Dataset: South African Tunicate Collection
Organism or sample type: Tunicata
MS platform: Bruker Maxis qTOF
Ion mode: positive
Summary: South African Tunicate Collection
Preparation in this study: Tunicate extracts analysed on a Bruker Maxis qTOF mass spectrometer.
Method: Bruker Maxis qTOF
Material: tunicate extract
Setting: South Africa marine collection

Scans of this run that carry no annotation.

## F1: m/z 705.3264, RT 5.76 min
[261.081,235] [279.091,530] [297.102,388] [375.100,230] [393.111,220] [483.206,999] [484.210,253] [541.166,249] [597.228,174] [653.288,360]

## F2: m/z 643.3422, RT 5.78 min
[297.100,51] [333.166,999] [334.171,201] [335.181,125] [336.189,44] [337.104,82]

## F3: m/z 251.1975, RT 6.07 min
[123.083,70] [136.110,70] [149.095,114] [150.107,75] [163.114,71] [189.163,105] [195.102,74] [204.169,92] [249.146,162] [249.221,999]

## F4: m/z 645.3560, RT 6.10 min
[333.168,999] [334.171,240] [335.184,865] [336.186,169] [337.105,318]

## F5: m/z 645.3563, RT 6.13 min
[297.095,66] [303.161,58] [333.167,999] [334.168,276] [335.185,427] [336.189,93] [337.105,445] [338.101,80] [355.173,53] [643.256,54]

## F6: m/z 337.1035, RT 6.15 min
[220.105,51] [259.091,34] [259.165,34] [293.175,37] [305.169,33] [317.279,53] [331.143,34] [335.183,246] [335.294,37] [337.105,999]

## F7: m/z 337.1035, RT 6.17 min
[149.098,47] [151.077,49] [175.107,34] [193.162,46] [209.046,62] [298.112,40] [302.270,41] [335.184,215] [335.290,93] [337.106,999]

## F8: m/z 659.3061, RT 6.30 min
[311.081,114] [333.165,507] [334.168,112] [349.138,999] [349.203,153] [350.146,329] [367.140,389] [385.152,180] [645.318,179] [659.306,438]

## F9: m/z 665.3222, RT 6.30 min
[243.022,111] [299.086,402] [300.089,92] [333.168,129] [337.133,105] [355.149,999] [356.151,261] [645.320,216] [646.329,115] [665.331,173]

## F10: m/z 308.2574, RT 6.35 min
[125.061,75] [153.053,365] [181.049,81] [181.122,92] [191.108,178] [209.117,814] [237.113,999] [255.123,608] [293.174,239] [308.262,120]

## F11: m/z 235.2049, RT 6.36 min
[122.068,123] [124.075,124] [125.084,136] [126.091,165] [168.962,93] [187.151,98] [210.117,130] [219.173,107] [233.187,104] [235.205,999]

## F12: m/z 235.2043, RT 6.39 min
[94.064,170] [105.077,170] [125.083,167] [126.090,408] [132.046,183] [136.111,386] [161.059,186] [209.117,249] [220.204,285] [235.206,999]

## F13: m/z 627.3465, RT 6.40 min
[140.083,65] [226.075,67] [277.102,75] [315.155,201] [317.162,103] [318.178,89] [333.170,999] [334.171,279] [337.106,579] [338.111,93]

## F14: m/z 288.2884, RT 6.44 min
[101.902,85] [105.038,85] [106.084,88] [136.933,85] [159.117,135] [161.144,94] [247.134,132] [270.238,92] [286.236,94] [288.290,999]

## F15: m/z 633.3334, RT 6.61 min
[203.114,62] [317.176,76] [319.186,61] [335.150,68] [337.104,999] [338.107,213] [339.151,144] [340.159,69] [341.162,69] [613.324,101]

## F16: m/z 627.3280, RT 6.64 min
[220.110,117] [263.173,94] [286.199,92] [317.173,290] [333.169,999] [334.170,92] [335.182,134] [337.103,880] [338.111,150] [351.144,102]

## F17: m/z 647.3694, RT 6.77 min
[333.167,138] [334.172,44] [335.183,193] [337.104,999] [338.108,173]

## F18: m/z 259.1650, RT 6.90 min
[97.063,460] [98.976,777] [121.090,999] [133.964,491] [187.069,531] [199.098,888] [208.145,571] [219.139,928] [257.150,579] [259.165,936]

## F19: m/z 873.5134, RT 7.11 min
[317.141,234] [335.151,366] [336.154,142] [353.164,269] [539.265,180] [541.161,468] [595.328,999] [596.332,453] [709.352,195] [765.417,144]

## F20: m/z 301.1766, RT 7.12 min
[171.114,30] [189.057,27] [239.162,31] [253.191,40] [279.089,35] [284.125,42] [297.108,65] [299.156,95] [299.202,34] [301.178,999]

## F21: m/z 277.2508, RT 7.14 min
[107.075,105] [136.088,101] [137.099,118] [165.056,124] [221.113,130] [224.127,273] [275.157,124] [275.198,112] [275.238,110] [277.251,999]

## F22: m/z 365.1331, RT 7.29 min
[121.005,71] [138.036,80] [145.101,68] [173.999,88] [215.109,81] [229.145,102] [273.185,81] [309.143,115] [363.216,82] [365.137,999]

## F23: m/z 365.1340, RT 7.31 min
[135.079,74] [153.090,123] [194.057,93] [216.131,87] [235.172,82] [263.248,83] [279.188,92] [345.272,73] [363.246,110] [365.137,999]

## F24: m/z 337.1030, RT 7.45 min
[119.080,54] [119.839,57] [152.995,58] [291.228,73] [293.172,62] [297.181,69] [319.223,64] [335.181,93] [335.212,62] [337.105,999]

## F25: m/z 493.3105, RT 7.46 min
[63.951,85] [205.160,85] [236.085,86] [266.252,90] [274.178,85] [281.248,139] [321.104,93] [388.750,86] [460.153,85] [493.313,999]

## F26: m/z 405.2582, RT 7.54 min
[156.117,61] [157.088,58] [163.028,59] [184.065,61] [203.142,59] [214.217,85] [275.695,59] [299.178,59] [382.708,58] [405.262,999]

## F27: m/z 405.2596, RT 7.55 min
[179.101,85] [207.119,82] [209.194,82] [211.170,183] [217.157,100] [271.183,83] [293.137,90] [354.664,87] [403.286,85] [405.262,999]

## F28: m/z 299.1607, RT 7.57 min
[112.996,19] [181.098,20] [181.160,20] [240.243,26] [251.132,21] [257.152,28] [264.284,20] [282.280,27] [297.250,39] [299.163,999]

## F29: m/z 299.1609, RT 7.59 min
[147.024,36] [147.044,33] [227.144,38] [231.133,35] [237.219,49] [245.071,38] [257.154,60] [279.236,74] [282.275,48] [299.162,999]

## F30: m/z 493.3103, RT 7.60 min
[184.073,32] [219.099,33] [235.172,38] [236.167,30] [287.172,26] [297.207,26] [299.163,105] [301.139,44] [491.255,31] [493.315,999]

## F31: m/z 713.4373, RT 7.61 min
[275.233,65] [337.100,95] [361.253,69] [365.160,65] [373.278,60] [376.247,89] [415.162,62] [421.231,65] [709.478,66] [713.443,999]

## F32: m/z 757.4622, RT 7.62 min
[184.071,118] [277.214,58] [345.240,107] [354.121,80] [362.241,54] [366.142,115] [407.234,56] [421.229,67] [736.536,79] [757.467,999]

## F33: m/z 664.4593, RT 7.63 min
[133.082,256] [177.127,159] [233.198,188] [277.216,291] [337.101,341] [365.140,217] [645.915,169] [647.437,357] [662.452,344] [664.458,999]

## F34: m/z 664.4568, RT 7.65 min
[121.066,130] [147.076,104] [177.112,113] [233.193,170] [277.214,176] [365.133,147] [647.440,151] [661.438,161] [662.454,152] [664.460,999]

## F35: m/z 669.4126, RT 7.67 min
[184.073,60] [337.107,101] [362.240,54] [365.140,55] [366.146,49] [389.276,70] [390.418,56] [391.277,76] [429.232,66] [669.418,999]

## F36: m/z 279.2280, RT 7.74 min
[121.029,62] [149.025,999] [150.027,110] [168.031,65] [179.106,61] [263.240,47] [277.176,169] [277.214,72] [277.252,170] [279.231,139]

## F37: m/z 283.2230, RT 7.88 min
[161.138,90] [224.201,91] [263.199,112] [263.235,214] [265.218,108] [281.165,112] [281.206,132] [281.247,170] [281.268,214] [283.224,999]

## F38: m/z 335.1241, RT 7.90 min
[161.097,31] [270.055,35] [277.254,33] [280.265,32] [293.173,32] [319.232,47] [320.268,32] [333.169,343] [333.238,129] [335.126,999]

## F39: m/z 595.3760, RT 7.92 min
[283.226,166] [284.228,149] [301.140,373] [315.160,117] [317.229,109] [335.128,268] [336.126,230] [337.107,276] [338.103,105] [595.381,999]

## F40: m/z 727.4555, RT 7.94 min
[156.085,82] [184.079,83] [301.139,104] [335.124,112] [421.125,82] [521.255,96] [641.380,80] [721.553,86] [723.508,83] [727.461,999]

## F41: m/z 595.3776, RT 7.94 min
[283.214,94] [301.141,369] [302.142,106] [315.155,86] [317.206,98] [335.120,152] [335.182,84] [337.106,140] [548.268,77] [595.383,999]

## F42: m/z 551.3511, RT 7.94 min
[115.088,77] [206.041,84] [273.181,91] [277.214,150] [279.156,86] [282.192,76] [301.141,526] [302.140,98] [539.689,80] [551.354,999]

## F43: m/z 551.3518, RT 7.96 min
[163.077,70] [253.102,60] [277.218,62] [301.139,232] [302.148,210] [343.226,70] [549.282,96] [549.338,58] [549.398,94] [551.354,999]

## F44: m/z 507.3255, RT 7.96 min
[155.070,41] [301.142,999] [302.144,140] [507.330,343]

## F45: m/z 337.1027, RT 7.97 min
[107.084,82] [149.063,71] [159.117,71] [293.144,82] [297.184,75] [317.246,130] [335.126,108] [335.172,81] [335.270,67] [337.105,999]

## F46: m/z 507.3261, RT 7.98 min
[184.073,47] [301.142,999] [302.146,203] [507.328,425]

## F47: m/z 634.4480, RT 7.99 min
[149.018,254] [243.153,241] [247.208,273] [301.142,364] [337.113,296] [357.242,231] [426.172,231] [589.352,254] [618.418,273] [634.447,999]

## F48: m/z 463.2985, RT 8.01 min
[155.068,74] [209.192,158] [219.067,62] [227.999,65] [337.164,76] [377.195,93] [460.267,164] [461.277,65] [461.328,102] [463.302,999]

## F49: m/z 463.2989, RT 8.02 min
[209.189,110] [212.091,36] [231.170,47] [244.143,36] [280.267,43] [303.204,37] [405.236,40] [460.265,103] [461.273,80] [463.302,999]

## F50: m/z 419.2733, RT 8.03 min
[155.063,125] [165.168,80] [209.191,922] [210.195,177] [225.027,77] [284.166,85] [325.129,93] [336.731,76] [416.314,81] [419.276,999]

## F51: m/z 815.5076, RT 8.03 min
[184.076,52] [293.178,90] [375.247,106] [419.196,71] [507.284,59] [775.421,86] [794.796,81] [811.551,89] [815.512,999]

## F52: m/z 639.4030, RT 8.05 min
[184.072,22] [259.120,31] [275.131,27] [301.146,34] [311.208,20] [337.109,28] [365.137,58] [421.214,26] [636.453,39] [639.407,999]

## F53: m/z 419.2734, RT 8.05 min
[125.099,67] [165.156,56] [209.156,80] [209.192,962] [210.194,297] [211.163,65] [247.092,52] [375.243,70] [416.243,72] [419.277,999]

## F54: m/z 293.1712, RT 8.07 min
[124.074,61] [148.068,48] [163.137,40] [181.047,51] [194.132,44] [221.119,55] [239.128,45] [276.263,48] [291.229,71] [293.173,999]

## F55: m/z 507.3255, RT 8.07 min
[155.072,22] [171.064,21] [186.083,25] [293.171,27] [297.245,20] [301.142,111] [302.148,36] [381.180,20] [421.219,41] [507.331,999]

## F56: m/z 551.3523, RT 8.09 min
[142.061,19] [171.061,23] [186.086,40] [199.092,22] [293.170,18] [301.139,17] [425.217,28] [465.242,31] [466.244,18] [551.355,999]

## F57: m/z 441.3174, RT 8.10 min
[121.063,70] [209.189,102] [220.125,70] [231.172,999] [232.176,323] [233.189,85] [248.131,80] [249.180,218] [315.182,154] [316.186,78]

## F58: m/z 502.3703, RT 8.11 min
[209.191,504] [291.238,134] [292.271,145] [293.172,999] [294.174,195] [295.227,137] [359.206,152] [485.349,316] [486.346,185] [502.370,146]

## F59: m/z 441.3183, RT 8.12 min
[121.065,85] [165.092,78] [209.192,85] [231.172,999] [232.176,281] [249.182,111] [250.187,89] [291.231,105] [315.180,234] [441.321,191]

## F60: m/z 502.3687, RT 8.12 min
[111.081,114] [209.191,723] [210.193,98] [291.226,88] [293.172,999] [294.176,275] [297.157,88] [297.236,100] [359.208,270] [485.344,242]
